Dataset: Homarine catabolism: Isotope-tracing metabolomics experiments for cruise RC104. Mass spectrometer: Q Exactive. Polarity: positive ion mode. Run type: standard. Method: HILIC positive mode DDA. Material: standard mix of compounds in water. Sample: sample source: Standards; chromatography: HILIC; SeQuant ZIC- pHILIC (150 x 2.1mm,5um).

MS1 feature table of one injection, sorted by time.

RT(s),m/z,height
1144,145.9342,5.8e3
1145,99.9877,9.6e3
1145,75.0941,7.4e3
1145,151.0964,7.2e3
1147,217.1069,7.8e3
1147,378.9546,6.5e3
1147,150.0774,6.5e3
1147,110.0604,6.1e3
1148,170.0270,9.4e3
1148,73.0783,8.0e3
1148,303.9525,6.2e3
1150,117.1024,9.3e3
1150,228.1051,6.1e3
1151,88.0891,1.1e4
1152,414.9803,7.6e3
1152,182.9660,6.3e3
1152,96.0560,6.1e3
1154,120.0431,7.9e3
1154,95.5459,6.9e3
1154,228.2322,6.1e3
1155,156.9826,1.6e4
1155,390.9393,9.2e3
1155,243.2066,9.2e3
1155,150.0267,7.5e3
1156,198.0093,1.9e4
1156,300.9653,7.1e3
1156,102.0666,7.0e3
1158,76.0763,8.0e3
1158,211.9518,7.2e3
1158,198.1277,7.1e3
1158,182.1653,6.3e3
1158,146.0368,6.1e3
1159,165.0640,2.1e4
1159,277.9733,6.6e3
1159,333.9306,6.5e3
1159,105.0702,6.0e3
1159,171.1378,6.0e3
1161,275.9402,1.0e4
1161,142.1227,8.5e3
1162,236.8970,7.9e3
1162,98.0798,7.4e3
1163,138.0274,1.2e4
1163,146.0811,6.2e3
1165,172.9584,9.4e3
1165,170.0963,8.1e3
1165,100.0509,7.9e3
1165,225.9840,6.2e3
1166,289.9582,9.7e3
1166,220.9899,7.5e3
1166,271.0078,6.7e3
1166,174.1237,6.6e3
1166,226.9364,5.9e3
1168,157.1336,8.8e3
1168,87.0558,6.9e3
1168,96.0561,6.6e3
1168,492.3228,6.4e3
1168,99.1002,6.0e3
1169,222.0240,7.7e3
1169,112.0883,7.2e3
1169,188.9415,6.3e3
1169,126.0350,6.0e3
1169,199.9801,5.7e3
1170,102.5359,1.0e4
1170,182.9660,9.9e3
1170,141.1134,6.9e3
1170,175.1230,6.4e3
1172,142.0054,1.2e4
1173,175.1190,8.0e3
1173,228.2321,7.4e3
1173,145.9344,6.4e3
1173,171.1379,6.3e3
1174,105.0743,6.9e3
1176,203.0276,1.1e4
1176,88.0891,8.7e3
1176,98.9846,8.4e3
1176,178.9627,8.3e3
1176,184.0292,7.6e3
1176,144.0366,7.6e3
1176,101.0349,7.3e3
1177,436.3419,7.6e3
1177,375.9428,6.9e3
1177,378.9546,6.8e3
1177,149.1172,6.5e3
1177,244.1906,6.5e3
1177,368.9576,5.7e3
1179,261.0180,1.1e4
1179,226.1801,1.0e4
1179,142.9963,9.4e3
1179,258.9872,7.9e3
1179,88.0221,7.1e3
1179,303.9525,6.7e3
1179,74.0635,6.7e3
1180,224.9872,8.3e3
1181,217.0075,2.5e4
1181,160.0124,8.3e3
1181,179.0103,8.0e3
1181,104.1073,6.8e3
1181,406.9169,6.1e3
1183,198.0092,2.2e4
1183,90.1112,7.8e3
